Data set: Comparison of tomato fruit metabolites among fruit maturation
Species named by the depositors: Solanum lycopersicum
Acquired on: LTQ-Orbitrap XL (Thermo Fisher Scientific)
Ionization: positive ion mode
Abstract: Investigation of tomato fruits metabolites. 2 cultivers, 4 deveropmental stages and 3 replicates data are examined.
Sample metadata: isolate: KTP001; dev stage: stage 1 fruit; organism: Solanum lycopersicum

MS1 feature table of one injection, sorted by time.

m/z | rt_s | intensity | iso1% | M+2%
298.150 | 114 | 4.5e4 | - | -
240.134 | 114 | 3.7e4 | - | -
115.039 | 116 | 1.2e5 | - | -
174.076 | 116 | 5.4e4 | - | -
577.943 | 116 | 4.6e4 | - | -
219.134 | 116 | 3.1e4 | - | -
122.096 | 117 | 1.0e5 | - | -
181.086 | 117 | 8.1e4 | - | -
473.105 | 117 | 5.4e4 | - | -
577.834 | 117 | 5.3e4 | - | -
113.964 | 117 | 3.2e4 | - | -
325.113 | 119 | 2.0e5 | 15 | -
199.096 | 119 | 1.7e5 | 11 | -
217.107 | 119 | 1.4e5 | - | -
123.080 | 119 | 1.2e5 | - | -
327.084 | 119 | 6.2e4 | - | -
577.797 | 119 | 4.2e4 | - | -
273.073 | 119 | 3.1e4 | - | -
297.118 | 120 | 1.2e5 | - | -
577.740 | 120 | 4.8e4 | - | -
163.075 | 120 | 4.3e4 | - | -
211.133 | 120 | 4.0e4 | - | -
179.107 | 120 | 3.7e4 | - | -
314.145 | 123 | 1.5e5 | 14 | -
101.060 | 123 | 8.1e4 | - | -
135.065 | 123 | 8.0e4 | - | -
212.092 | 123 | 7.7e4 | - | -
335.074 | 123 | 4.2e4 | - | -
235.184 | 123 | 4.1e4 | - | -
113.023 | 123 | 3.7e4 | - | -
223.118 | 123 | 3.5e4 | - | -
163.133 | 125 | 1.1e5 | - | -
184.060 | 125 | 1.1e5 | - | -
327.092 | 125 | 5.7e4 | - | -
110.009 | 125 | 3.8e4 | - | -
149.023 | 125 | 3.7e4 | - | -
290.196 | 125 | 3.5e4 | - | -
143.070 | 125 | 3.5e4 | - | -
232.154 | 126 | 3.7e4 | - | -
137.132 | 126 | 3.2e4 | - | -
140.034 | 128 | 3.7e4 | - | -
189.039 | 130 | 1.2e5 | - | -
245.006 | 130 | 9.5e4 | - | -
151.075 | 130 | 4.0e4 | - | -
578.097 | 130 | 3.9e4 | - | -
151.039 | 130 | 3.4e4 | - | -
259.129 | 130 | 3.3e4 | - | -
327.099 | 131 | 6.6e4 | - | -
129.127 | 131 | 5.5e4 | - | -
233.024 | 131 | 3.4e4 | - | -
224.076 | 132 | 1.6e5 | - | -
143.034 | 132 | 1.2e5 | - | -
161.045 | 132 | 8.2e4 | - | -
199.297 | 132 | 7.6e4 | - | -
265.023 | 132 | 6.8e4 | - | -
172.153 | 132 | 3.7e4 | - | -
578.047 | 132 | 3.4e4 | - | -
196.091 | 132 | 3.2e4 | - | -
130.526 | 134 | 1.1e5 | - | -
125.096 | 134 | 4.1e4 | - | -
538.127 | 135 | 1.7e5 | 19 | -
200.044 | 135 | 6.4e4 | - | -
577.750 | 137 | 4.9e4 | - | -
251.034 | 138 | 9.2e4 | - | -
190.107 | 138 | 4.7e4 | - | -
578.072 | 138 | 4.2e4 | - | -
167.013 | 138 | 3.1e4 | - | -
810.415 | 139 | 7.0e4 | - | -
179.070 | 139 | 4.6e4 | - | -
578.135 | 141 | 3.8e4 | - | -
382.029 | 141 | 3.5e4 | - | -
125.060 | 141 | 3.5e4 | - | -
235.184 | 141 | 3.2e4 | - | -
201.112 | 141 | 3.1e4 | - | -
286.092 | 142 | 1.1e5 | - | -
178.106 | 143 | 1.3e5 | - | -
103.054 | 143 | 9.7e4 | - | -
327.092 | 144 | 9.4e4 | - | -
166.333 | 144 | 3.2e4 | - | -
577.653 | 145 | 4.6e4 | - | -
185.165 | 145 | 3.4e4 | - | -
327.083 | 147 | 1.2e5 | - | -
199.290 | 147 | 1.2e5 | - | -
577.850 | 147 | 6.5e4 | - | -
577.891 | 147 | 6.5e4 | - | -
199.287 | 147 | 6.4e4 | - | -
577.901 | 147 | 6.3e4 | - | -
578.024 | 147 | 6.1e4 | - | -
577.947 | 147 | 5.7e4 | - | -
457.083 | 147 | 4.8e4 | - | -
369.322 | 147 | 4.4e4 | - | -
327.076 | 147 | 4.4e4 | - | -
199.208 | 147 | 3.2e4 | - | -
199.293 | 148 | 1.3e5 | - | -
121.078 | 148 | 9.7e4 | - | -
577.928 | 148 | 7.4e4 | - | -
190.049 | 148 | 7.1e4 | - | -
578.014 | 148 | 5.2e4 | - | -
190.090 | 148 | 4.4e4 | - | -
346.957 | 148 | 3.8e4 | - | -
198.504 | 148 | 3.4e4 | - | -
120.089 | 149 | 8.5e4 | - | -
346.150 | 149 | 6.6e4 | - | -
577.859 | 149 | 6.1e4 | - | -
577.824 | 149 | 5.6e4 | - | -
577.758 | 149 | 4.2e4 | - | -
119.107 | 149 | 3.8e4 | - | -
148.076 | 150 | 2.4e5 | - | -
190.056 | 150 | 7.8e4 | - | -
166.335 | 150 | 6.6e4 | - | -
577.818 | 150 | 5.8e4 | - | -
165.838 | 150 | 4.8e4 | - | -
165.590 | 150 | 4.3e4 | - | -
166.303 | 150 | 4.1e4 | - | -
165.869 | 150 | 3.3e4 | - | -
199.310 | 150 | 3.2e4 | - | -
121.078 | 152 | 1.2e5 | - | -
327.096 | 152 | 9.5e4 | - | -
577.769 | 152 | 8.1e4 | - | -
577.747 | 152 | 7.8e4 | - | -
577.783 | 152 | 7.4e4 | - | -
190.107 | 152 | 7.4e4 | - | -
577.809 | 152 | 7.2e4 | - | -
369.112 | 152 | 7.0e4 | - | -
107.049 | 152 | 6.5e4 | - | -
570.218 | 152 | 5.6e4 | - | -
685.282 | 152 | 5.1e4 | - | -
577.601 | 152 | 4.9e4 | - | -
166.584 | 152 | 4.4e4 | - | -
577.675 | 152 | 4.3e4 | - | -
385.084 | 152 | 4.2e4 | - | -
190.023 | 152 | 4.0e4 | - | -
198.497 | 152 | 3.7e4 | - | -
166.298 | 152 | 3.5e4 | - | -
401.129 | 152 | 3.4e4 | - | -
550.164 | 153 | 8.2e4 | - | -
190.040 | 153 | 6.4e4 | - | -
577.912 | 153 | 6.3e4 | - | -
577.881 | 153 | 6.1e4 | - | -
577.707 | 153 | 6.0e4 | - | -
327.099 | 153 | 5.8e4 | - | -
472.246 | 153 | 5.3e4 | - | -
534.192 | 153 | 4.9e4 | - | -
680.034 | 153 | 4.8e4 | - | -
250.039 | 153 | 4.8e4 | - | -
266.011 | 153 | 4.2e4 | - | -
199.375 | 153 | 3.6e4 | - | -
282.055 | 153 | 3.6e4 | - | -
166.073 | 154 | 2.0e5 | - | -
167.093 | 154 | 1.7e5 | - | -
120.075 | 154 | 1.6e5 | - | -
120.088 | 154 | 1.2e5 | - | -
327.104 | 154 | 1.2e5 | - | -
190.060 | 154 | 8.4e4 | - | -
578.051 | 154 | 7.4e4 | - | -
190.076 | 154 | 6.8e4 | - | -
198.499 | 154 | 4.1e4 | - | -
793.991 | 154 | 4.0e4 | - | -
166.306 | 154 | 4.0e4 | - | -
165.590 | 154 | 3.6e4 | - | -
166.099 | 156 | 2.3e5 | - | -
120.074 | 156 | 1.2e5 | - | -
577.868 | 156 | 9.8e4 | - | -
166.130 | 156 | 6.5e4 | - | -
508.202 | 156 | 6.4e4 | - | -
166.042 | 156 | 5.8e4 | - | -
650.208 | 156 | 4.8e4 | - | -
166.153 | 156 | 4.8e4 | - | -
166.025 | 156 | 4.7e4 | - | -
166.147 | 156 | 4.4e4 | - | -
104.058 | 156 | 4.1e4 | - | -
192.102 | 156 | 3.2e4 | - | -
382.186 | 157 | 7.9e4 | - | -
166.043 | 157 | 4.9e4 | - | -
166.145 | 157 | 3.9e4 | - | -
271.075 | 157 | 3.7e4 | - | -
577.968 | 158 | 8.0e4 | - | -
577.955 | 158 | 7.3e4 | - | -
577.992 | 158 | 7.0e4 | - | -
578.062 | 158 | 5.6e4 | - | -
578.127 | 158 | 4.3e4 | - | -
578.142 | 158 | 4.2e4 | - | -
578.171 | 158 | 4.0e4 | - | -
198.502 | 158 | 4.0e4 | - | -
327.090 | 160 | 7.5e4 | - | -
578.192 | 160 | 5.4e4 | - | -
210.132 | 162 | 3.3e4 | - | -
328.139 | 163 | 4.0e4 | - | -
327.080 | 163 | 3.6e4 | - | -
385.092 | 163 | 3.3e4 | - | -
234.134 | 165 | 4.3e4 | - | -
325.113 | 165 | 3.6e4 | - | -
209.128 | 166 | 2.0e5 | - | -
199.096 | 166 | 9.2e4 | - | -
262.165 | 166 | 7.8e4 | - | -
100.076 | 166 | 3.3e4 | - | -
342.141 | 167 | 8.7e4 | - | -
254.102 | 167 | 3.9e4 | - | -
125.060 | 167 | 3.7e4 | - | -
139.531 | 169 | 4.1e4 | - | -
578.181 | 170 | 3.6e4 | - | -
198.097 | 172 | 1.7e5 | - | -
109.065 | 172 | 5.0e4 | - | -
200.044 | 172 | 4.7e4 | - | -
181.122 | 172 | 4.6e4 | - | -
182.081 | 172 | 3.6e4 | - | -
131.070 | 172 | 3.5e4 | - | -
113.060 | 174 | 1.0e5 | - | -
171.102 | 175 | 7.7e4 | - | -
577.971 | 175 | 5.1e4 | - | -
310.150 | 175 | 4.4e4 | - | -
121.101 | 175 | 3.6e4 | - | -
193.034 | 177 | 6.0e4 | - | -
139.112 | 177 | 3.9e4 | - | -
578.088 | 179 | 3.6e4 | - | -
210.061 | 180 | 7.8e4 | - | -
199.294 | 180 | 6.6e4 | - | -
146.053 | 182 | 5.1e4 | - | -
578.254 | 182 | 3.7e4 | - | -
190.062 | 182 | 3.4e4 | - | -
155.107 | 183 | 8.5e4 | - | -
138.055 | 183 | 6.0e4 | - | -
578.133 | 183 | 3.3e4 | - | -
251.139 | 185 | 3.4e4 | - | -
221.092 | 185 | 3.2e4 | - | -
810.917 | 187 | 6.3e4 | - | -
578.207 | 188 | 3.8e4 | - | -
578.178 | 188 | 3.7e4 | - | -
327.100 | 190 | 7.1e4 | - | -
100.112 | 192 | 4.1e4 | - | -
578.111 | 192 | 3.8e4 | - | -
220.060 | 192 | 3.4e4 | - | -
128.071 | 193 | 9.5e4 | - | -
327.112 | 193 | 5.3e4 | - | -
124.039 | 193 | 3.6e4 | - | -
199.292 | 195 | 7.1e4 | - | -
237.087 | 195 | 5.1e4 | - | -
146.118 | 195 | 4.8e4 | - | -
115.039 | 195 | 3.7e4 | - | -
237.187 | 195 | 3.6e4 | - | -
190.045 | 195 | 3.1e4 | - | -
327.105 | 197 | 5.1e4 | - | -
577.998 | 198 | 3.6e4 | - | -
103.112 | 200 | 2.2e5 | - | -
130.526 | 202 | 7.5e4 | - | -
188.038 | 202 | 5.8e4 | - | -
111.080 | 202 | 4.7e4 | - | -
578.233 | 202 | 4.0e4 | - | -
153.091 | 203 | 4.4e4 | - | -
327.092 | 208 | 5.1e4 | - | -
199.286 | 208 | 3.8e4 | - | -
105.070 | 210 | 1.4e5 | - | -
202.107 | 210 | 5.4e4 | - | -
577.860 | 210 | 4.1e4 | - | -
577.933 | 210 | 3.1e4 | - | -
157.086 | 212 | 6.7e4 | - | -
577.678 | 212 | 4.1e4 | - | -
113.133 | 213 | 1.5e5 | - | -
199.293 | 213 | 6.9e4 | - | -
577.705 | 213 | 4.4e4 | - | -
109.101 | 213 | 4.0e4 | - | -
187.097 | 215 | 6.9e4 | - | -
577.811 | 215 | 5.3e4 | - | -
577.749 | 215 | 3.1e4 | - | -
105.070 | 217 | 1.9e5 | 9 | -
178.036 | 217 | 3.5e4 | - | -
141.091 | 219 | 7.9e4 | - | -
134.987 | 219 | 7.5e4 | - | -
129.055 | 219 | 4.7e4 | - | -
235.177 | 219 | 3.4e4 | - | -
235.184 | 219 | 3.1e4 | - | -
577.823 | 219 | 3.1e4 | - | -
577.872 | 221 | 4.1e4 | - | -
327.110 | 221 | 3.1e4 | - | -
577.987 | 222 | 3.1e4 | - | -
196.091 | 224 | 3.9e4 | - | -
169.086 | 226 | 1.6e5 | - | -
171.102 | 226 | 7.2e4 | - | -
187.097 | 226 | 6.7e4 | - | -
232.154 | 226 | 4.8e4 | - | -
577.908 | 226 | 4.1e4 | - | -
119.107 | 228 | 4.5e4 | - | -
577.947 | 228 | 3.6e4 | - | -
578.024 | 228 | 3.5e4 | - | -
811.418 | 228 | 3.5e4 | - | -
577.919 | 228 | 3.2e4 | - | -
233.024 | 232 | 3.1e4 | - | -
327.093 | 234 | 4.3e4 | - | -
125.986 | 235 | 1.4e5 | - | -
177.034 | 235 | 6.6e4 | - | -
327.104 | 235 | 5.8e4 | - | -
577.966 | 235 | 4.5e4 | - | -
127.112 | 235 | 3.9e4 | - | -
231.123 | 235 | 3.7e4 | - | -
199.288 | 237 | 4.4e4 | - | -
327.107 | 239 | 4.7e4 | - | -
578.159 | 241 | 3.6e4 | - | -
199.291 | 245 | 7.1e4 | - | -
106.992 | 247 | 5.0e4 | - | -
577.888 | 249 | 3.6e4 | - | -
577.942 | 249 | 3.4e4 | - | -
577.928 | 249 | 3.3e4 | - | -
578.032 | 251 | 5.4e4 | - | -
149.023 | 251 | 4.5e4 | - | -
141.959 | 254 | 1.7e5 | - | -
327.078 | 254 | 6.3e4 | - | -
111.117 | 254 | 3.2e4 | - | -
578.199 | 254 | 3.2e4 | - | -
578.089 | 254 | 3.2e4 | - | -
577.831 | 256 | 3.5e4 | 103 | -
578.047 | 258 | 3.5e4 | - | -
578.315 | 260 | 3.4e4 | - | -
578.229 | 260 | 3.1e4 | - | -
235.175 | 262 | 3.1e4 | - | -
235.184 | 264 | 4.3e4 | - | -
578.190 | 264 | 3.2e4 | - | -
111.080 | 267 | 5.8e4 | - | -
577.947 | 267 | 4.9e4 | - | -
235.176 | 267 | 3.6e4 | - | -
199.294 | 269 | 6.1e4 | - | -
578.137 | 269 | 4.4e4 | - | -
192.066 | 271 | 4.0e4 | - | -
327.056 | 273 | 4.0e4 | - | -
127.075 | 273 | 3.5e4 | - | -
239.139 | 275 | 4.9e4 | - | -
318.155 | 281 | 4.0e4 | - | -
248.149 | 282 | 2.0e5 | 11 | -
169.086 | 282 | 1.8e5 | - | -
327.080 | 282 | 4.4e4 | - | -
327.074 | 284 | 5.4e4 | - | -
578.014 | 284 | 3.9e4 | - | -
578.080 | 284 | 3.7e4 | - | -
578.036 | 284 | 3.6e4 | - | -
155.070 | 284 | 3.3e4 | - | -
578.068 | 284 | 3.2e4 | - | -
173.081 | 284 | 3.1e4 | - | -
262.128 | 286 | 5.4e4 | - | -
204.123 | 286 | 4.0e4 | - | -
198.499 | 286 | 3.4e4 | - | -
199.292 | 288 | 7.3e4 | - | -
327.089 | 288 | 5.6e4 | - | -
143.070 | 288 | 3.4e4 | - | -
135.102 | 290 | 1.1e5 | - | -
577.936 | 290 | 4.1e4 | - | -
578.156 | 290 | 3.5e4 | - | -
631.198 | 292 | 9.8e4 | 34 | -
577.924 | 292 | 3.4e4 | - | -
237.149 | 292 | 3.1e4 | - | -
382.171 | 294 | 1.7e5 | 20 | -
469.145 | 294 | 4.4e4 | - | -
577.900 | 294 | 3.9e4 | - | -
577.996 | 294 | 3.5e4 | - | -
220.118 | 298 | 2.0e5 | 7 | -
199.294 | 299 | 7.0e4 | - | -
306.191 | 299 | 3.5e4 | - | -
103.112 | 301 | 1.5e5 | 11 | -
578.096 | 301 | 4.9e4 | - | -
284.018 | 303 | 3.8e4 | - | -
577.778 | 303 | 3.6e4 | - | -
158.081 | 305 | 5.7e4 | - | -
186.076 | 305 | 4.9e4 | - | -
204.087 | 307 | 1.4e5 | - | -
201.008 | 307 | 3.2e4 | - | -
332.134 | 311 | 8.4e4 | - | -
578.135 | 311 | 3.5e4 | - | -
199.287 | 313 | 6.6e4 | - | -
193.134 | 315 | 1.5e5 | 16 | -
327.094 | 315 | 6.2e4 | - | -
578.179 | 315 | 3.2e4 | - | -
199.285 | 317 | 3.7e4 | - | -
578.060 | 317 | 3.3e4 | - | -
199.289 | 322 | 6.1e4 | - | -
577.890 | 322 | 5.2e4 | - | -
373.077 | 322 | 3.3e4 | - | -
327.069 | 324 | 6.4e4 | - | -
577.840 | 324 | 4.1e4 | - | -
133.086 | 324 | 3.8e4 | - | -
110.060 | 324 | 3.6e4 | - | -
318.191 | 324 | 3.4e4 | - | -
312.130 | 327 | 8.7e4 | - | -
327.080 | 327 | 6.4e4 | - | -
163.039 | 327 | 5.4e4 | - | -
261.144 | 327 | 3.2e4 | - | -
436.342 | 329 | 5.7e4 | - | -
327.089 | 333 | 6.0e4 | - | -
103.087 | 333 | 3.7e4 | - | -
298.176 | 334 | 8.4e4 | 18 | -
115.075 | 334 | 5.4e4 | - | -
578.084 | 334 | 4.6e4 | - | -
190.046 | 337 | 3.4e4 | - | -
577.874 | 337 | 3.4e4 | - | -
199.289 | 338 | 6.8e4 | - | -
327.073 | 338 | 5.6e4 | - | -
114.091 | 338 | 4.4e4 | - | -
577.912 | 338 | 3.2e4 | - | -
285.200 | 339 | 1.4e5 | - | -
235.176 | 339 | 4.0e4 | - | -
577.800 | 341 | 4.5e4 | - | -
577.897 | 342 | 5.0e4 | - | -
578.102 | 342 | 4.7e4 | - | -
